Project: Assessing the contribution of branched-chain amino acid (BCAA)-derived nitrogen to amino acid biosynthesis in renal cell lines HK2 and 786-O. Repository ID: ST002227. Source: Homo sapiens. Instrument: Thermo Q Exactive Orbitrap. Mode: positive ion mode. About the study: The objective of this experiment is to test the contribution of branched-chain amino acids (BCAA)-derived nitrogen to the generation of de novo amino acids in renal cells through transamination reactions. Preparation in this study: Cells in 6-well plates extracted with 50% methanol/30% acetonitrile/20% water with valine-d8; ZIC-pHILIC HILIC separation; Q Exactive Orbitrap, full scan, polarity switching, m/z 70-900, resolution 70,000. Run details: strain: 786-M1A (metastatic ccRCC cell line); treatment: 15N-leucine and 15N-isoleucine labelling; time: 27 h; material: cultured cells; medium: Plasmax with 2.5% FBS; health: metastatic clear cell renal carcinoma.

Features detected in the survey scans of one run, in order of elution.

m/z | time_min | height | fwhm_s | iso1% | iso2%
235.117 | 1.73 | 8.3e5 | 7 | - | -
240.142 | 1.73 | 7.8e5 | 17 | - | -
442.227 | 1.73 | 7.6e5 | 9 | 24 | -
297.154 | 1.73 | 7.6e5 | 8 | - | -
185.128 | 1.73 | 7.5e5 | 37 | - | -
398.201 | 1.73 | 6.7e5 | 9 | - | -
460.238 | 1.73 | 5.1e5 | 12 | - | -
354.175 | 1.73 | 4.8e5 | 6 | - | -
330.211 | 1.73 | 4.4e5 | 10 | - | -
504.264 | 1.73 | 4.0e5 | 12 | - | -
548.290 | 1.73 | 3.8e5 | 8 | - | -
174.112 | 1.73 | 3.6e5 | 8 | - | -
254.123 | 1.73 | 3.3e5 | 12 | - | -
374.238 | 1.73 | 3.2e5 | 8 | - | -
344.191 | 1.73 | 3.1e5 | 8 | - | -
177.112 | 1.73 | 3.0e5 | 9 | - | -
306.180 | 1.73 | 3.0e5 | 5 | - | -
228.123 | 1.73 | 2.9e5 | 5 | - | -
356.190 | 1.73 | 2.9e5 | 5 | - | -
142.122 | 1.73 | 2.8e5 | 17 | - | -
188.128 | 1.73 | 2.8e5 | 8 | - | -
400.217 | 1.73 | 2.6e5 | 6 | - | -
173.080 | 1.73 | 2.4e5 | 12 | - | -
388.305 | 1.73 | 2.2e5 | 5 | - | -
458.222 | 1.73 | 1.7e5 | 11 | - | -
126.091 | 1.73 | 1.6e5 | 12 | - | -
167.086 | 1.75 | 1.0e6 | 6 | - | -
192.068 | 1.75 | 9.2e5 | 5 | - | -
226.128 | 1.75 | 9.2e5 | 6 | - | -
116.053 | 1.75 | 6.8e5 | 5 | - | -
231.083 | 1.75 | 6.5e5 | 5 | - | -
229.154 | 1.75 | 6.0e5 | 5 | - | -
296.170 | 1.75 | 5.9e5 | 5 | - | -
144.065 | 1.75 | 5.8e5 | 5 | - | -
229.060 | 1.75 | 5.6e5 | 5 | - | -
203.048 | 1.75 | 5.2e5 | 4 | - | -
275.110 | 1.75 | 5.2e5 | 5 | - | -
230.151 | 1.75 | 5.2e5 | 5 | - | -
261.130 | 1.75 | 5.1e5 | 5 | - | -
122.090 | 1.75 | 4.5e5 | 5 | - | -
247.166 | 1.75 | 4.0e5 | 9 | - | -
170.117 | 1.75 | 3.9e5 | 5 | - | -
133.086 | 1.75 | 3.8e5 | 8 | - | -
269.159 | 1.75 | 3.8e5 | 4 | - | -
319.136 | 1.75 | 3.5e5 | 6 | - | -
225.133 | 1.75 | 3.5e5 | 8 | - | -
341.180 | 1.75 | 3.2e5 | 8 | - | -
212.149 | 1.75 | 3.2e5 | 6 | - | -
260.185 | 1.75 | 3.0e5 | 6 | - | -
196.097 | 1.75 | 2.7e5 | 13 | - | -
103.039 | 1.75 | 2.5e5 | 5 | - | -
257.099 | 1.75 | 2.4e5 | 10 | - | -
257.149 | 1.75 | 2.3e5 | 14 | - | -
215.138 | 1.75 | 2.2e5 | 10 | - | -
89.059 | 1.75 | 2.1e5 | 38 | - | -
166.097 | 1.75 | 2.1e5 | 15 | - | -
128.107 | 1.75 | 2.0e5 | 17 | - | -
399.344 | 1.75 | 1.9e5 | 27 | - | -
240.170 | 1.75 | 1.9e5 | 15 | - | -
254.158 | 1.75 | 1.8e5 | 20 | - | -
186.093 | 1.75 | 1.7e5 | 5 | - | -
186.112 | 1.75 | 1.6e5 | 19 | - | -
202.180 | 1.75 | 1.6e5 | 20 | - | -
160.096 | 1.75 | 1.5e5 | 18 | - | -
194.117 | 1.77 | 6.4e5 | 18 | - | -
172.096 | 1.77 | 5.1e5 | 8 | - | -
267.144 | 1.77 | 3.8e5 | 9 | - | -
176.037 | 1.77 | 3.0e5 | 8 | - | -
142.086 | 1.77 | 2.3e5 | 11 | - | -
91.054 | 1.77 | 1.2e5 | 17 | - | -
151.096 | 1.79 | 6.7e5 | 56 | - | -
271.074 | 1.79 | 3.5e5 | 8 | - | -
132.102 | 1.79 | 1.5e5 | 22 | - | -
212.105 | 1.82 | 3.0e5 | 9 | - | -
355.062 | 1.82 | 2.6e5 | 9 | - | -
443.322 | 1.82 | 1.4e5 | 15 | - | -
323.094 | 1.82 | 1.3e5 | 6 | - | -
275.257 | 1.82 | 1.3e5 | 48 | - | -
146.027 | 1.84 | 8.0e5 | 8 | - | -
244.154 | 1.84 | 4.0e5 | 9 | - | -
275.103 | 1.84 | 3.1e5 | 25 | - | -
123.040 | 1.84 | 2.9e5 | 18 | - | -
128.070 | 1.84 | 2.6e5 | 18 | - | -
147.168 | 1.84 | 2.4e5 | 19 | - | -
386.377 | 1.84 | 2.4e5 | 14 | - | -
232.040 | 1.84 | 2.3e5 | 19 | - | -
461.210 | 1.84 | 2.2e5 | 5 | - | -
168.123 | 1.84 | 2.0e5 | 53 | - | -
212.081 | 1.84 | 1.5e5 | 8 | - | -
435.176 | 1.84 | 1.3e5 | 5 | - | -
332.200 | 1.84 | 1.2e5 | 17 | - | -
128.143 | 1.84 | 1.1e5 | 39 | - | -
86.060 | 1.86 | 7.3e5 | 25 | - | -
453.186 | 1.86 | 5.3e5 | 10 | - | -
184.096 | 1.86 | 5.2e5 | 10 | - | -
193.094 | 1.86 | 5.2e5 | 17 | - | -
324.091 | 1.86 | 4.8e5 | 9 | - | -
258.073 | 1.86 | 4.2e5 | 9 | - | -
367.335 | 1.86 | 3.6e5 | 17 | - | -
221.115 | 1.86 | 3.1e5 | 8 | - | -
